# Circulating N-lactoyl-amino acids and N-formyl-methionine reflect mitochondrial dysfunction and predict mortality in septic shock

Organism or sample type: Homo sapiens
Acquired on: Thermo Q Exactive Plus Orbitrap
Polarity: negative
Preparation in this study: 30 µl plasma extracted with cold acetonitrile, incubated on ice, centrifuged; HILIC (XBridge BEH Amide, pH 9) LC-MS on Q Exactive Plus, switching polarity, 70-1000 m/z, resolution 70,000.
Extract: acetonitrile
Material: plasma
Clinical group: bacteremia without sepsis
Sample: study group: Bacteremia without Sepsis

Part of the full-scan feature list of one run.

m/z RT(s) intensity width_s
86.001 416 2.8e4 10
293.135 417 1.1e5 11
126.017 417 9.4e4 246
299.156 417 7.7e4 7
373.003 417 6.8e4 69
190.931 417 5.4e4 11
114.936 417 3.9e4 7
508.001 417 3.0e4 38
590.005 417 2.9e4 27
144.030 417 2.9e4 205
296.038 418 4.5e5 17
103.040 418 3.4e5 485
174.041 418 1.3e5 80
164.978 418 4.8e4 77
82.954 420 9.3e4 125
103.004 420 7.3e4 99
175.072 420 4.2e4 58
84.951 420 3.5e4 104
253.032 421 1.3e5 15
365.988 421 3.6e4 73
317.046 422 7.8e4 29
307.151 423 1.8e5 6
313.172 423 1.1e5 10
120.012 425 3.7e5 13
260.999 425 2.8e5 21
151.985 425 9.3e4 11
300.991 425 9.0e4 21
240.016 425 5.4e4 12
154.062 426 7.9e5 11
195.051 426 2.3e5 100
320.062 426 5.5e4 6
74.007 426 4.5e4 11
382.994 426 3.8e4 18
410.988 427 6.4e4 66
145.062 430 4.4e5 84
328.985 430 1.6e5 68
142.996 430 9.0e4 79
202.120 430 7.7e4 13
118.942 430 5.3e4 76
102.056 430 4.7e4 106
146.046 431 1.7e5 136
107.046 431 1.6e5 92
263.013 431 1.5e5 69
221.060 431 1.2e5 16
165.040 431 9.5e4 127
305.023 431 8.7e4 72
345.015 431 8.5e4 66
270.943 431 7.7e4 67
127.051 431 4.2e4 99
181.010 432 6.5e5 283
246.981 432 3.7e5 69
168.078 432 1.7e5 36
200.945 432 5.9e4 68
163.025 432 3.4e4 108
144.976 434 5.5e4 78
104.036 435 1.0e5 91
352.946 435 5.2e4 64
140.012 435 4.6e4 96
368.059 435 3.6e4 21
204.971 436 2.6e5 69
286.974 436 1.4e5 67
434.949 436 3.2e4 63
182.989 438 6.8e4 74
455.007 438 5.3e4 69
286.917 438 3.9e4 54
162.960 438 3.6e4 68
319.027 441 3.6e4 71
242.080 441 3.1e4 17
368.976 443 6.6e4 63
273.891 443 3.9e4 65
328.028 444 3.0e4 45
384.951 447 3.5e4 63
274.141 448 6.1e4 9
141.023 448 3.5e4 19
215.033 448 3.0e4 109
116.929 449 5.9e5 35
387.027 449 3.3e4 67
171.139 449 3.3e4 120
368.919 452 3.5e4 63
665.215 452 3.2e4 5
193.035 452 2.9e4 110
98.949 453 1.0e5 119
133.014 456 6.9e5 94
182.032 456 3.6e5 211
201.136 456 2.1e5 12
167.021 456 1.4e5 109
223.118 456 3.0e4 12
302.948 457 6.7e4 66
141.023 458 3.4e4 25
188.939 460 3.4e4 63
278.987 460 3.3e4 54
141.013 461 2.9e4 8
213.002 462 3.9e4 71
220.945 464 1.1e5 73
183.016 464 7.3e4 116
446.965 464 3.8e4 42
116.929 465 5.9e5 14
426.961 465 3.2e4 53
344.959 466 5.9e4 63
134.047 466 4.9e4 127
139.026 466 4.4e4 124
116.973 467 4.9e4 61
204.913 467 4.8e4 62
100.946 469 3.9e4 95
182.013 469 3.5e4 75
295.005 470 3.7e4 69
310.902 473 4.7e4 38
262.955 474 1.2e5 65
364.961 474 8.2e4 42
200.955 474 4.5e4 47
191.011 474 3.3e4 18
282.958 475 1.6e5 48
200.986 475 8.6e4 71
380.935 475 4.3e4 36
180.952 475 3.7e4 124
298.932 477 7.7e4 38
96.978 478 2.9e4 235
187.120 479 6.7e4 13
95.980 480 3.9e4 203
116.960 480 2.9e4 132
213.086 482 1.4e5 12
221.031 482 4.4e4 40
397.046 482 3.6e4 22
112.015 482 3.3e4 117
391.041 482 3.0e4 20
174.102 483 7.5e4 15
235.079 483 3.8e4 12
211.060 483 3.1e4 12
255.108 484 8.5e5 15
195.086 484 3.3e5 14
369.198 484 2.6e5 11
277.089 484 2.2e5 15
337.111 484 1.8e5 14
327.176 484 1.0e5 10
375.067 484 9.3e4 14
359.093 484 9.0e4 11
451.201 484 7.2e4 11
419.114 484 6.1e4 14
178.059 484 5.8e4 15
489.157 484 3.8e4 11
231.063 484 3.8e4 14
487.178 484 3.7e4 14
299.074 484 3.0e4 15
457.070 484 2.9e4 7
533.204 484 2.9e4 6
441.096 484 2.9e4 11
305.048 485 2.4e5 24
293.063 485 2.1e5 17
271.082 485 1.6e5 15
347.216 485 1.0e5 11
171.075 485 5.6e4 29
467.175 485 3.9e4 12
353.085 485 3.6e4 10
317.083 485 3.4e4 17
521.328 485 2.9e4 9
216.135 485 2.9e4 14
156.078 487 6.5e4 12
132.080 487 3.5e4 17
189.125 488 1.5e5 10
118.051 488 1.0e5 89
197.093 488 4.2e4 34
258.082 488 3.0e4 12
341.192 489 2.0e5 11
293.176 489 1.7e5 308
299.170 489 7.7e4 21
241.086 489 3.8e4 19
251.042 489 3.4e4 39
146.102 490 8.7e5 12
319.064 490 8.6e5 16
154.062 490 7.0e5 50
185.091 490 2.4e5 17
331.100 490 6.4e4 14
229.081 490 6.3e4 17
309.105 490 6.1e4 16
325.162 490 6.0e4 12
333.079 490 5.6e4 11
423.195 490 5.3e4 11
397.041 490 5.3e4 20
90.028 490 5.2e4 467
230.076 490 4.9e4 16
203.057 490 3.2e4 20
201.027 490 2.9e4 107
313.186 492 1.7e5 14
267.094 492 1.2e5 17
313.089 492 9.2e4 15
361.111 492 4.4e4 12
331.182 492 4.2e4 14
243.075 492 4.1e4 19
333.066 492 3.4e4 17
247.166 493 6.2e4 9
349.097 493 4.1e4 19
321.060 494 5.2e4 16
146.966 494 3.8e4 34
227.101 495 3.0e5 26
265.057 495 1.5e5 17
347.060 495 5.4e4 24
411.043 495 3.7e4 118
294.179 496 3.5e4 238
161.093 500 4.3e4 27
191.011 500 3.7e4 35
178.072 500 3.0e4 300
114.936 508 4.8e4 310
200.945 509 2.9e4 62
278.001 510 5.2e4 110
173.130 514 5.7e4 12
270.943 515 3.4e4 53
191.011 522 6.3e4 24
196.984 524 5.4e4 276
240.871 528 1.3e5 218
237.871 528 9.4e4 143
119.035 531 6.8e5 135
234.872 531 7.7e4 150
191.108 531 2.9e4 62
238.870 535 9.9e4 234
242.873 535 5.4e4 126
315.049 535 3.6e4 10
300.005 536 6.3e4 35
193.024 540 1.8e5 68
344.017 540 1.0e5 56
191.027 540 7.4e4 58
344.013 540 6.8e4 42
112.012 540 4.1e4 64
84.029 540 3.3e4 244
346.000 541 2.9e5 50
344.023 541 4.1e4 50
191.031 541 3.5e4 60
425.998 544 2.6e5 65
190.036 544 1.7e5 73
343.973 544 1.1e5 49
543.968 544 5.7e4 67
242.985 544 3.7e4 252
625.971 544 3.1e4 65
294.994 545 1.0e5 42
86.001 545 3.0e4 47
118.952 546 3.9e4 205
343.978 547 1.0e5 45
688.997 549 6.6e4 40
463.954 550 1.4e5 67
508.001 550 1.0e5 64
485.936 550 6.7e4 64
239.872 550 5.4e4 181
583.913 550 3.3e4 55
343.004 551 1.1e5 51
112.040 551 7.2e4 157
710.979 551 6.4e4 44
590.004 551 4.7e4 55
462.967 551 3.2e4 36
504.012 551 3.2e4 54
119.035 552 6.9e5 205
88.988 552 2.1e5 100
91.030 552 2.1e5 21
465.990 554 7.1e4 69
200.986 555 1.7e5 129
461.965 555 1.2e5 64
567.939 555 3.8e4 63
159.030 555 3.1e4 454
483.946 556 3.0e4 67
120.057 563 3.6e4 308
236.870 567 5.7e4 131
141.014 571 3.6e4 5
172.950 577 3.3e4 150
101.061 585 8.5e5 88
172.950 596 3.6e4 33
298.932 598 9.1e4 245
276.950 598 3.4e4 235
91.030 602 2.0e5 101
173.957 604 4.6e5 302
78.959 604 3.7e5 339
368.976 623 2.9e4 171
171.066 630 4.9e4 112
165.019 636 2.4e5 111
122.025 636 5.7e4 58
172.950 636 3.3e4 68
410.988 636 3.3e4 164
145.050 637 4.3e4 162
345.015 642 5.9e4 243
340.924 642 3.6e4 131
247.990 650 5.3e4 228
282.958 654 1.6e5 255
143.991 655 2.8e4 118
260.976 670 2.1e5 264
256.950 670 5.7e4 226
178.973 674 5.0e5 281
364.961 675 8.1e4 211
278.932 675 5.6e4 231
223.020 678 2.0e5 382
446.964 678 3.1e4 169
272.883 679 2.7e5 112
216.929 679 9.2e4 212
360.935 679 4.0e4 179
387.027 679 3.9e4 219
305.023 680 1.0e5 262
380.935 680 4.8e4 237
122.025 685 5.5e4 7
350.861 685 4.6e4 120
273.883 687 5.9e4 91
191.011 687 3.0e4 29
196.903 689 7.1e4 117
195.906 695 2.6e5 126
122.025 695 5.3e4 9
99.926 699 6.2e4 358
105.047 699 5.4e4 446
174.947 702 3.2e5 302
91.030 706 1.4e5 16
176.936 706 3.2e4 184
234.914 709 4.9e4 162
191.011 709 3.1e4 22
192.911 710 9.0e4 125
252.924 710 8.9e4 164
246.950 712 4.6e4 202
143.916 720 1.6e5 348
191.011 737 2.9e4 53
91.030 741 1.3e5 15
91.030 755 1.2e5 18
173.957 762 4.5e5 20
173.957 775 4.7e5 12
116.929 776 7.9e5 53
91.030 776 1.2e5 21
173.957 782 4.7e5 5
91.030 786 1.1e5 11
172.950 793 4.1e4 126
92.975 808 3.3e4 411
255.881 809 5.6e4 195
173.957 813 5.6e5 32
351.869 817 3.2e4 116
195.913 817 3.0e4 152
274.891 819 3.2e4 125
288.950 821 2.9e4 174
77.016 828 4.3e4 264
172.952 829 4.1e4 21
91.030 842 1.4e5 16
122.025 844 7.9e4 146
116.929 846 8.2e5 30
293.176 846 4.2e5 9
467.141 848 6.6e4 9
364.889 848 4.6e4 117
130.061 849 4.1e4 338
91.030 850 3.1e5 8
273.891 850 1.3e5 166
185.155 850 3.0e4 8
344.006 852 7.2e4 145
269.213 852 3.0e4 5
234.976 853 2.6e5 126
240.871 853 1.7e5 12
265.148 853 1.6e5 5
227.202 853 1.3e5 7
238.870 853 1.3e5 10
237.871 853 1.1e5 10
234.872 853 1.0e5 10
72.993 853 1.0e5 468
239.872 853 7.6e4 10
242.873 853 6.8e4 9
246.958 853 5.2e4 124
297.244 853 4.8e4 5
217.003 853 4.2e4 9
271.228 853 4.2e4 7
268.942 853 3.2e4 9
318.848 853 3.2e4 9
160.893 853 3.2e4 9
132.868 853 2.9e4 7
159.894 853 2.9e4 16
325.184 854 2.2e5 5
311.169 854 1.8e5 5
281.249 854 9.2e4 5
339.200 854 9.0e4 5
241.218 854 7.9e4 5
236.871 854 7.0e4 10
299.259 854 4.1e4 5
145.052 854 3.4e4 9
130.041 855 1.1e5 10
120.057 855 1.1e5 12
116.025 855 7.4e4 12
144.057 855 7.3e4 10
132.057 855 7.2e4 13
269.249 855 5.3e4 5
222.968 855 5.2e4 106
173.957 857 7.4e5 43
91.030 857 4.6e5 70
352.213 857 1.1e5 8
235.122 857 5.7e4 5
292.192 857 4.4e4 5
156.057 857 4.3e4 13
117.046 857 3.6e4 16
221.155 857 3.5e4 10
181.052 857 3.4e4 7
220.971 858 1.3e5 113
142.041 858 8.6e4 10
134.047 858 7.6e4 25
305.927 859 4.1e4 63
227.005 861 6.8e5 114
135.030 861 3.6e4 56
172.966 862 5.9e4 117
252.979 862 5.5e4 65
292.946 863 3.0e5 147
304.928 863 1.7e5 77
167.983 863 1.2e5 80
285.990 863 1.0e5 55
234.922 863 9.8e4 146
391.289 863 9.7e4 8
226.951 863 5.4e4 65
